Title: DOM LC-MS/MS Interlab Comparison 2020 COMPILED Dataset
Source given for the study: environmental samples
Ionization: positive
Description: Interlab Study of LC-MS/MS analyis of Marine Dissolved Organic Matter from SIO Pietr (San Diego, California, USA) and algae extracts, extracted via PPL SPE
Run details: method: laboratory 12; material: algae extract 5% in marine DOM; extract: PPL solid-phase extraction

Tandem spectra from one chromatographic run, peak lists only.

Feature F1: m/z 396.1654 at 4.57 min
mz 86.097 intens 60
mz 109.066 intens 59
mz 173.097 intens 57
mz 201.092 intens 55
mz 213.092 intens 54
mz 215.107 intens 59
mz 227.108 intens 61
mz 333.139 intens 60
mz 351.153 intens 59
mz 361.130 intens 57
mz 365.135 intens 66
mz 378.157 intens 87
mz 379.146 intens 87
mz 396.164 intens 100

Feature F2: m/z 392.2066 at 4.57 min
mz 83.050 intens 7
mz 86.097 intens 7
mz 95.050 intens 7
mz 149.024 intens 10
mz 227.107 intens 7
mz 241.123 intens 7
mz 315.131 intens 7
mz 329.142 intens 7
mz 333.143 intens 8
mz 347.161 intens 7
mz 361.139 intens 13
mz 374.165 intens 10
mz 375.154 intens 20
mz 392.207 intens 100

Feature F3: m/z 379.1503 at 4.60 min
mz 86.097 intens 23
mz 101.061 intens 23
mz 120.082 intens 22
mz 227.107 intens 23
mz 319.127 intens 26
mz 333.139 intens 25
mz 347.124 intens 56
mz 347.163 intens 24
mz 348.148 intens 26
mz 361.136 intens 36
mz 361.175 intens 31
mz 362.126 intens 26
mz 362.162 intens 25
mz 379.149 intens 100

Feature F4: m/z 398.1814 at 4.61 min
mz 59.050 intens 52
mz 95.050 intens 50
mz 109.066 intens 55
mz 117.055 intens 100
mz 173.097 intens 52
mz 189.092 intens 50
mz 201.092 intens 60
mz 231.102 intens 53
mz 320.114 intens 62
mz 348.109 intens 51
mz 366.115 intens 56
mz 379.147 intens 53
mz 380.131 intens 78
mz 398.177 intens 81

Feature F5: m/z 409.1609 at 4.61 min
mz 86.097 intens 45
mz 109.066 intens 34
mz 120.081 intens 55
mz 136.076 intens 46
mz 331.126 intens 47
mz 332.115 intens 37
mz 345.138 intens 40
mz 349.138 intens 37
mz 363.152 intens 40
mz 373.130 intens 37
mz 377.134 intens 71
mz 391.146 intens 85
mz 392.136 intens 43
mz 409.158 intens 100

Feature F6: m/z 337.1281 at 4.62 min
mz 124.076 intens 51
mz 173.096 intens 55
mz 246.113 intens 59
mz 273.115 intens 57
mz 274.110 intens 63
mz 277.117 intens 60
mz 291.129 intens 56
mz 292.119 intens 51
mz 305.114 intens 100
mz 305.151 intens 69
mz 318.206 intens 50
mz 319.127 intens 91
mz 320.115 intens 82
mz 320.151 intens 60

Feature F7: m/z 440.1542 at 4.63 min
mz 70.066 intens 100
mz 83.050 intens 85
mz 84.045 intens 87
mz 95.050 intens 88
mz 99.045 intens 78
mz 109.066 intens 83
mz 116.072 intens 75
mz 125.061 intens 75
mz 137.061 intens 79
mz 144.066 intens 73
mz 201.092 intens 74
mz 213.092 intens 79
mz 227.107 intens 84
mz 243.102 intens 87

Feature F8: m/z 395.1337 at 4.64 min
mz 95.050 intens 62
mz 120.082 intens 64
mz 173.097 intens 66
mz 215.107 intens 61
mz 243.101 intens 64
mz 271.096 intens 70
mz 317.109 intens 64
mz 321.146 intens 60
mz 331.124 intens 65
mz 363.119 intens 78
mz 363.157 intens 79
mz 377.133 intens 100
mz 377.173 intens 94
mz 378.160 intens 71

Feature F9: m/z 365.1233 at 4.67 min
mz 157.102 intens 47
mz 173.097 intens 42
mz 227.107 intens 42
mz 273.118 intens 41
mz 301.112 intens 42
mz 304.193 intens 70
mz 305.150 intens 44
mz 333.109 intens 60
mz 333.147 intens 100
mz 334.130 intens 50
mz 347.121 intens 57
mz 347.160 intens 95
mz 348.147 intens 56
mz 348.183 intens 81

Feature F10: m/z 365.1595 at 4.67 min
mz 86.098 intens 47
mz 173.097 intens 48
mz 213.091 intens 52
mz 227.107 intens 48
mz 288.125 intens 50
mz 304.192 intens 71
mz 305.149 intens 50
mz 333.108 intens 57
mz 333.146 intens 100
mz 334.131 intens 65
mz 347.120 intens 64
mz 347.158 intens 89
mz 348.146 intens 74
mz 348.182 intens 89

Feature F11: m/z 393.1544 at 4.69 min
mz 69.035 intens 33
mz 95.050 intens 39
mz 99.045 intens 33
mz 213.092 intens 36
mz 227.107 intens 33
mz 255.101 intens 36
mz 315.129 intens 35
mz 329.141 intens 43
mz 333.143 intens 37
mz 347.157 intens 41
mz 361.140 intens 76
mz 375.065 intens 100
mz 375.155 intens 92
mz 376.138 intens 44

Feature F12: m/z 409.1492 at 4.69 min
mz 72.082 intens 37
mz 86.097 intens 53
mz 109.066 intens 34
mz 120.082 intens 100
mz 136.076 intens 49
mz 180.103 intens 36
mz 213.091 intens 41
mz 331.128 intens 34
mz 332.116 intens 35
mz 345.139 intens 36
mz 349.139 intens 39
mz 377.135 intens 57
mz 391.146 intens 76
mz 392.130 intens 43

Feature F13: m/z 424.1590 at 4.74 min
mz 69.035 intens 62
mz 70.066 intens 62
mz 83.050 intens 68
mz 95.050 intens 65
mz 201.091 intens 62
mz 213.092 intens 65
mz 227.108 intens 61
mz 243.101 intens 58
mz 255.102 intens 73
mz 301.110 intens 67
mz 346.131 intens 69
mz 392.134 intens 70
mz 406.150 intens 100
mz 407.136 intens 91

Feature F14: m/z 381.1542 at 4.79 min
mz 109.066 intens 56
mz 120.082 intens 78
mz 164.071 intens 92
mz 173.097 intens 67
mz 180.103 intens 80
mz 201.092 intens 69
mz 215.107 intens 69
mz 229.123 intens 58
mz 243.102 intens 56
mz 303.127 intens 59
mz 317.142 intens 55
mz 349.140 intens 100
mz 363.152 intens 95
mz 364.140 intens 81

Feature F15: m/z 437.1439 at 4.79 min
mz 83.050 intens 72
mz 86.098 intens 68
mz 95.050 intens 69
mz 109.066 intens 62
mz 120.081 intens 67
mz 213.092 intens 65
mz 313.111 intens 62
mz 359.116 intens 71
mz 373.130 intens 59
mz 405.130 intens 62
mz 405.175 intens 62
mz 419.131 intens 77
mz 419.190 intens 100
mz 420.176 intens 60

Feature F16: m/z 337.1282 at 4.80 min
mz 120.082 intens 45
mz 157.102 intens 46
mz 173.097 intens 51
mz 189.091 intens 44
mz 231.100 intens 56
mz 273.115 intens 45
mz 277.118 intens 62
mz 291.128 intens 53
mz 292.120 intens 47
mz 305.114 intens 100
mz 305.151 intens 51
mz 319.125 intens 69
mz 320.115 intens 70
mz 320.151 intens 67

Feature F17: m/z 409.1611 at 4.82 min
mz 83.050 intens 40
mz 86.097 intens 54
mz 95.050 intens 37
mz 109.066 intens 37
mz 215.108 intens 39
mz 243.101 intens 38
mz 285.114 intens 46
mz 331.124 intens 48
mz 345.136 intens 44
mz 349.137 intens 41
mz 377.134 intens 56
mz 391.145 intens 80
mz 392.128 intens 45
mz 409.158 intens 100

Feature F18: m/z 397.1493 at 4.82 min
mz 157.102 intens 63
mz 173.097 intens 66
mz 227.107 intens 64
mz 231.102 intens 68
mz 245.118 intens 65
mz 273.114 intens 78
mz 301.109 intens 65
mz 319.121 intens 69
mz 320.115 intens 65
mz 333.135 intens 71
mz 361.129 intens 64
mz 365.135 intens 92
mz 379.144 intens 100
mz 380.131 intens 78

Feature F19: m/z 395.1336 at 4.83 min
mz 83.050 intens 51
mz 120.082 intens 44
mz 215.107 intens 47
mz 227.107 intens 43
mz 243.102 intens 47
mz 317.108 intens 48
mz 331.126 intens 63
mz 345.147 intens 100
mz 349.134 intens 45
mz 363.119 intens 54
mz 363.158 intens 86
mz 376.140 intens 95
mz 377.135 intens 68
mz 377.173 intens 62

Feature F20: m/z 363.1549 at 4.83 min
mz 119.086 intens 15
mz 157.102 intens 15
mz 164.071 intens 21
mz 215.107 intens 15
mz 286.109 intens 15
mz 299.130 intens 18
mz 303.131 intens 18
mz 317.144 intens 18
mz 318.137 intens 15
mz 331.129 intens 33
mz 332.115 intens 16
mz 345.142 intens 30
mz 346.131 intens 21
mz 363.155 intens 100

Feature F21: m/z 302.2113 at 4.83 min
mz 69.071 intens 3
mz 81.071 intens 2
mz 83.050 intens 2
mz 85.066 intens 2
mz 86.097 intens 2
mz 93.071 intens 2
mz 99.045 intens 2
mz 107.086 intens 2
mz 109.066 intens 2
mz 137.060 intens 3
mz 224.092 intens 2
mz 271.107 intens 2
mz 285.121 intens 2
mz 302.211 intens 100

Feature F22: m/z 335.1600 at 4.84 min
mz 120.082 intens 16
mz 157.102 intens 14
mz 201.092 intens 13
mz 215.106 intens 12
mz 229.121 intens 12
mz 233.131 intens 26
mz 275.139 intens 18
mz 276.125 intens 13
mz 290.141 intens 13
mz 293.151 intens 12
mz 303.135 intens 31
mz 317.147 intens 18
mz 318.136 intens 19
mz 335.160 intens 100

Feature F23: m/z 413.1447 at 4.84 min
mz 70.066 intens 90
mz 83.050 intens 94
mz 95.050 intens 93
mz 99.045 intens 83
mz 109.066 intens 100
mz 173.097 intens 83
mz 201.092 intens 83
mz 215.107 intens 84
mz 243.102 intens 87
mz 289.109 intens 85
mz 317.105 intens 89
mz 335.117 intens 92
mz 349.131 intens 93
mz 395.132 intens 94

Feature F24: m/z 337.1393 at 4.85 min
mz 119.086 intens 21
mz 173.097 intens 21
mz 213.092 intens 21
mz 231.100 intens 23
mz 232.097 intens 21
mz 277.117 intens 27
mz 291.127 intens 24
mz 292.120 intens 23
mz 305.114 intens 41
mz 305.151 intens 25
mz 319.124 intens 33
mz 320.114 intens 32
mz 320.151 intens 33
mz 337.139 intens 100

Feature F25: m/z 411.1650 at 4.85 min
mz 83.050 intens 61
mz 95.050 intens 66
mz 109.066 intens 57
mz 173.097 intens 62
mz 199.113 intens 63
mz 213.092 intens 56
mz 215.107 intens 59
mz 227.108 intens 57
mz 231.101 intens 62
mz 334.131 intens 55
mz 375.148 intens 57
mz 379.152 intens 80
mz 393.166 intens 100
mz 394.150 intens 67

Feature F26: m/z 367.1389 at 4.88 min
mz 173.097 intens 60
mz 201.091 intens 64
mz 215.107 intens 59
mz 243.102 intens 57
mz 257.118 intens 49
mz 289.111 intens 52
mz 303.126 intens 54
mz 321.138 intens 55
mz 331.120 intens 52
mz 335.123 intens 100
mz 335.162 intens 52
mz 349.134 intens 88
mz 350.125 intens 52
mz 350.162 intens 51

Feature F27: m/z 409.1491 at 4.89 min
mz 83.050 intens 55
mz 86.097 intens 80
mz 201.091 intens 51
mz 227.107 intens 51
mz 241.123 intens 49
mz 243.102 intens 52
mz 285.115 intens 61
mz 331.125 intens 66
mz 332.113 intens 51
mz 345.137 intens 67
mz 349.137 intens 51
mz 377.135 intens 73
mz 391.144 intens 100
mz 392.131 intens 66

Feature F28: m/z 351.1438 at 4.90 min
mz 120.082 intens 44
mz 173.097 intens 35
mz 227.107 intens 34
mz 245.116 intens 37
mz 273.117 intens 37
mz 274.109 intens 45
mz 287.131 intens 42
mz 291.132 intens 36
mz 302.103 intens 45
mz 305.144 intens 35
mz 306.136 intens 40
mz 319.130 intens 100
mz 333.141 intens 62
mz 334.130 intens 56

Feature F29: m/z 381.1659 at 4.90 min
mz 164.071 intens 37
mz 173.097 intens 38
mz 215.107 intens 42
mz 229.122 intens 36
mz 274.109 intens 47
mz 288.125 intens 35
mz 303.128 intens 37
mz 304.120 intens 37
mz 316.119 intens 77
mz 345.135 intens 34
mz 349.140 intens 62
mz 363.150 intens 55
mz 364.139 intens 48
mz 381.165 intens 100

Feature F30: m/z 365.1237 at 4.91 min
mz 86.097 intens 40
mz 120.082 intens 48
mz 157.102 intens 44
mz 171.117 intens 40
mz 213.092 intens 42
mz 227.107 intens 40
mz 273.118 intens 43
mz 301.113 intens 40
mz 319.122 intens 48
mz 333.109 intens 48
mz 333.146 intens 100
mz 347.120 intens 54
mz 347.158 intens 63
mz 348.148 intens 50

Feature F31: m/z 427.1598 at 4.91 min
mz 70.066 intens 88
mz 83.050 intens 100
mz 95.050 intens 88
mz 109.066 intens 95
mz 111.045 intens 81
mz 135.081 intens 79
mz 173.097 intens 88
mz 189.092 intens 92
mz 285.113 intens 81
mz 289.109 intens 78
mz 303.125 intens 82
mz 331.120 intens 85
mz 391.142 intens 84
mz 409.156 intens 95

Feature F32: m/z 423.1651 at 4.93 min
mz 72.082 intens 45
mz 83.050 intens 49
mz 95.050 intens 44
mz 109.066 intens 42
mz 116.071 intens 42
mz 120.082 intens 100
mz 144.066 intens 45
mz 176.093 intens 61
mz 227.108 intens 42
mz 285.114 intens 41
mz 345.140 intens 45
mz 391.152 intens 64
mz 405.166 intens 83
mz 406.150 intens 55

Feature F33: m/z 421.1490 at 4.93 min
mz 83.050 intens 39
mz 86.097 intens 69
mz 93.071 intens 40
mz 95.050 intens 46
mz 109.066 intens 45
mz 116.071 intens 42
mz 120.081 intens 100
mz 144.066 intens 50
mz 176.093 intens 48
mz 297.116 intens 42
mz 315.129 intens 38
mz 389.129 intens 43
mz 403.141 intens 54
mz 403.196 intens 42

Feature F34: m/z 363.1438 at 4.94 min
mz 109.066 intens 48
mz 173.096 intens 50
mz 197.097 intens 49
mz 211.112 intens 51
mz 215.106 intens 52
mz 229.123 intens 50
mz 257.116 intens 58
mz 285.116 intens 54
mz 303.130 intens 59
mz 317.143 intens 70
mz 331.129 intens 100
mz 332.116 intens 61
mz 345.141 intens 95
mz 346.129 intens 60

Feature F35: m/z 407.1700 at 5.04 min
mz 70.066 intens 60
mz 83.050 intens 55
mz 86.097 intens 67
mz 95.050 intens 61
mz 119.086 intens 56
mz 199.112 intens 53
mz 269.119 intens 54
mz 329.108 intens 58
mz 347.118 intens 55
mz 375.117 intens 61
mz 375.156 intens 100
mz 389.130 intens 74
mz 389.168 intens 86
mz 390.157 intens 67

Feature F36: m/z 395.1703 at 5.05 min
mz 95.050 intens 74
mz 109.066 intens 82
mz 173.097 intens 82
mz 201.092 intens 85
mz 215.107 intens 85
mz 243.101 intens 81
mz 271.098 intens 92
mz 285.114 intens 73
mz 331.121 intens 75
mz 363.117 intens 77
mz 363.156 intens 97
mz 377.129 intens 81
mz 377.167 intens 95
mz 378.159 intens 100

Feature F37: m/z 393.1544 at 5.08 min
mz 173.097 intens 58
mz 199.113 intens 58
mz 215.107 intens 60
mz 227.107 intens 74
mz 241.123 intens 70
mz 269.119 intens 80
mz 287.131 intens 62
mz 315.128 intens 68
mz 329.141 intens 70
mz 333.143 intens 83
mz 347.155 intens 68
mz 361.140 intens 92
mz 375.150 intens 100
mz 376.139 intens 77

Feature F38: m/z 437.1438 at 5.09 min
mz 83.050 intens 90
mz 95.050 intens 80
mz 109.066 intens 74
mz 119.086 intens 71
mz 213.092 intens 66
mz 227.108 intens 65
mz 239.108 intens 69
mz 285.114 intens 84
mz 313.109 intens 80
mz 359.113 intens 71
mz 405.118 intens 75
mz 405.173 intens 100
mz 419.137 intens 73
mz 419.188 intens 88

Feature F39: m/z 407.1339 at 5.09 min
mz 83.050 intens 57
mz 95.050 intens 62
mz 109.066 intens 66
mz 120.082 intens 63
mz 163.076 intens 58
mz 227.108 intens 68
mz 269.119 intens 60
mz 343.158 intens 59
mz 361.129 intens 60
mz 375.117 intens 58
mz 375.157 intens 89
mz 389.130 intens 67
mz 389.175 intens 100
mz 390.159 intens 59

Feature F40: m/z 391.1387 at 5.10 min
mz 86.097 intens 45
mz 109.066 intens 51
mz 149.024 intens 100
mz 215.107 intens 45
mz 227.107 intens 43
mz 239.108 intens 45
mz 257.117 intens 45
mz 331.123 intens 52
mz 345.136 intens 52
mz 359.121 intens 49
mz 359.161 intens 54
mz 373.130 intens 63
mz 373.179 intens 51
mz 374.167 intens 50

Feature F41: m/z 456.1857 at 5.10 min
mz 69.035 intens 35
mz 70.066 intens 31
mz 83.050 intens 35
mz 86.097 intens 62
mz 95.050 intens 45
mz 97.066 intens 32
mz 99.045 intens 35
mz 109.066 intens 44
mz 121.066 intens 34
mz 125.060 intens 31
mz 201.092 intens 33
mz 227.108 intens 33
mz 421.152 intens 31
mz 456.191 intens 100

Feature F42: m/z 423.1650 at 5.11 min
mz 86.097 intens 100
mz 95.050 intens 44
mz 109.066 intens 51
mz 120.082 intens 73
mz 201.092 intens 46
mz 243.102 intens 47
mz 257.117 intens 51
mz 345.139 intens 54
mz 359.154 intens 50
mz 363.153 intens 44
mz 391.151 intens 83
mz 405.164 intens 86
mz 406.150 intens 57
mz 423.170 intens 86

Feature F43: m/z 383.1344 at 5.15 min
mz 59.050 intens 93
mz 173.097 intens 97
mz 175.076 intens 90
mz 187.112 intens 88
mz 189.092 intens 88
mz 201.091 intens 88
mz 203.107 intens 86
mz 215.107 intens 96
mz 217.086 intens 95
mz 231.102 intens 100
mz 259.098 intens 100
mz 305.104 intens 97
mz 319.121 intens 88
mz 365.120 intens 96

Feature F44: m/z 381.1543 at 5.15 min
mz 105.071 intens 72
mz 119.086 intens 63
mz 173.097 intens 59
mz 201.092 intens 56
mz 215.107 intens 57
mz 229.123 intens 57
mz 243.102 intens 55
mz 257.117 intens 57
mz 303.127 intens 61
mz 317.140 intens 55
mz 345.135 intens 51
mz 349.140 intens 100
mz 363.150 intens 81
mz 364.138 intens 52

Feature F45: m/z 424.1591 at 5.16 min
mz 95.050 intens 89
mz 109.066 intens 95
mz 157.102 intens 75
mz 173.097 intens 80
mz 201.092 intens 76
mz 215.107 intens 88
mz 227.108 intens 83
mz 243.102 intens 79
mz 255.102 intens 87
mz 257.118 intens 80
mz 347.117 intens 76
mz 392.133 intens 89
mz 406.148 intens 100
mz 407.130 intens 86

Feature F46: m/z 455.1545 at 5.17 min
mz 69.035 intens 90
mz 83.050 intens 95
mz 86.097 intens 92
mz 95.050 intens 100
mz 99.045 intens 85
mz 107.086 intens 80
mz 109.066 intens 97
mz 159.081 intens 81
mz 227.108 intens 99
mz 243.102 intens 87
mz 255.103 intens 79
mz 285.113 intens 83
mz 299.093 intens 83
mz 377.125 intens 85

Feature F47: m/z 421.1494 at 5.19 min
mz 70.066 intens 38
mz 83.050 intens 38
mz 86.097 intens 71
mz 95.050 intens 39
mz 109.066 intens 37
mz 120.082 intens 100
mz 227.107 intens 38
mz 297.114 intens 39
mz 315.126 intens 38
mz 343.124 intens 40
mz 357.135 intens 43
mz 389.128 intens 43
mz 403.138 intens 49
mz 403.194 intens 39

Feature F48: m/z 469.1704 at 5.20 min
mz 83.050 intens 85
mz 93.071 intens 67
mz 95.050 intens 100
mz 109.066 intens 96
mz 121.065 intens 65
mz 123.081 intens 64
mz 125.060 intens 67
mz 137.060 intens 64
mz 159.081 intens 65
mz 173.096 intens 70
mz 239.109 intens 69
mz 271.098 intens 66
mz 373.131 intens 73
mz 433.152 intens 76

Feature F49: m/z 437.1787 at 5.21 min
mz 60.057 intens 91
mz 69.035 intens 73
mz 83.050 intens 100
mz 95.050 intens 93
mz 109.065 intens 93
mz 111.045 intens 79
mz 159.081 intens 72
mz 163.076 intens 71
mz 201.091 intens 69
mz 239.107 intens 91
mz 243.102 intens 79
mz 313.109 intens 76
mz 359.113 intens 72
mz 419.187 intens 91

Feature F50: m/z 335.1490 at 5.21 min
mz 109.066 intens 48
mz 119.086 intens 44
mz 157.102 intens 52
mz 173.097 intens 53
mz 185.097 intens 45
mz 187.112 intens 49
mz 201.091 intens 51
mz 215.106 intens 62
mz 229.122 intens 60
mz 271.134 intens 47
mz 289.146 intens 61
mz 303.134 intens 100
mz 317.145 intens 72
mz 318.135 intens 57

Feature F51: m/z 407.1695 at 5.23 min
mz 83.050 intens 50
mz 86.097 intens 55
mz 109.066 intens 58
mz 119.086 intens 49
mz 120.082 intens 56
mz 135.081 intens 60
mz 215.107 intens 51
mz 227.108 intens 54
mz 301.111 intens 54
mz 315.129 intens 65
mz 375.158 intens 82
mz 389.128 intens 49
mz 389.168 intens 100
mz 390.156 intens 61

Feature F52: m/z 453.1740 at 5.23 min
mz 70.066 intens 76
mz 83.050 intens 97
mz 95.050 intens 100
mz 99.045 intens 77
mz 102.056 intens 79
mz 109.066 intens 81
mz 120.082 intens 88
mz 123.081 intens 79
mz 136.076 intens 81
mz 213.091 intens 93
mz 245.115 intens 89
mz 255.102 intens 77
mz 375.150 intens 80
mz 421.163 intens 87

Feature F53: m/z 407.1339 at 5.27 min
mz 83.050 intens 54
mz 95.050 intens 56
mz 107.086 intens 55
mz 119.087 intens 58
mz 120.082 intens 61
mz 135.081 intens 67
mz 227.108 intens 56
mz 241.123 intens 60
mz 255.102 intens 58
mz 315.129 intens 54
mz 329.144 intens 54
mz 375.157 intens 64
mz 389.170 intens 100
mz 390.157 intens 61

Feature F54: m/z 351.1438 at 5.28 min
mz 157.102 intens 59
mz 173.097 intens 52
mz 185.097 intens 58
mz 199.113 intens 54
mz 203.107 intens 60
mz 227.107 intens 65
mz 245.117 intens 63
mz 273.115 intens 52
mz 287.129 intens 71
mz 291.130 intens 51
mz 305.141 intens 65
mz 319.129 intens 100
mz 333.138 intens 78
mz 334.130 intens 73

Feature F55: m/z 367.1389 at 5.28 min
mz 83.050 intens 64
mz 159.081 intens 71
mz 173.097 intens 76
mz 187.113 intens 72
mz 201.092 intens 68
mz 203.107 intens 64
mz 215.107 intens 100
mz 243.102 intens 74
mz 261.114 intens 71
mz 289.109 intens 75
mz 303.125 intens 83
mz 321.136 intens 74
mz 335.123 intens 98
mz 349.129 intens 95

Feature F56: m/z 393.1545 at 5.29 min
mz 86.097 intens 74
mz 109.066 intens 57
mz 120.082 intens 62
mz 227.107 intens 68
mz 241.122 intens 68
mz 269.119 intens 70
mz 287.131 intens 62
mz 315.127 intens 66
mz 329.141 intens 60
mz 333.142 intens 61
mz 347.153 intens 63
mz 361.139 intens 74
mz 375.150 intens 100
mz 376.138 intens 59

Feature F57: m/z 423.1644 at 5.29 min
mz 83.050 intens 55
mz 86.097 intens 100
mz 95.050 intens 54
mz 109.066 intens 54
mz 120.082 intens 83
mz 215.107 intens 51
mz 243.102 intens 51
mz 253.124 intens 52
mz 299.129 intens 60
mz 345.138 intens 57
mz 373.135 intens 50
mz 391.149 intens 63
mz 405.164 intens 96
mz 406.148 intens 54

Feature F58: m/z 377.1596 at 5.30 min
mz 83.050 intens 60
mz 95.050 intens 72
mz 107.086 intens 60
mz 109.066 intens 63
mz 119.086 intens 59
mz 135.081 intens 70
mz 164.108 intens 58
mz 215.107 intens 60
mz 225.093 intens 62
mz 313.145 intens 66
mz 317.146 intens 64
mz 331.157 intens 68
mz 345.145 intens 82
mz 359.155 intens 100

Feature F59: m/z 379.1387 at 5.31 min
mz 157.102 intens 71
mz 213.092 intens 69
mz 227.108 intens 73
mz 241.123 intens 65
mz 255.102 intens 71
mz 273.114 intens 71
mz 287.130 intens 73
mz 301.110 intens 69
mz 315.125 intens 78
mz 333.136 intens 88
mz 347.122 intens 84
mz 347.161 intens 72
mz 361.132 intens 100
mz 361.171 intens 73

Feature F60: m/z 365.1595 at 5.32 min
mz 164.071 intens 52
mz 185.097 intens 55
mz 199.113 intens 48
mz 215.108 intens 55
mz 227.107 intens 50
mz 241.123 intens 49
mz 259.105 intens 58
mz 287.130 intens 52
mz 288.125 intens 51
mz 301.145 intens 57
mz 319.157 intens 49
mz 333.145 intens 100
mz 347.154 intens 67
mz 348.146 intens 68
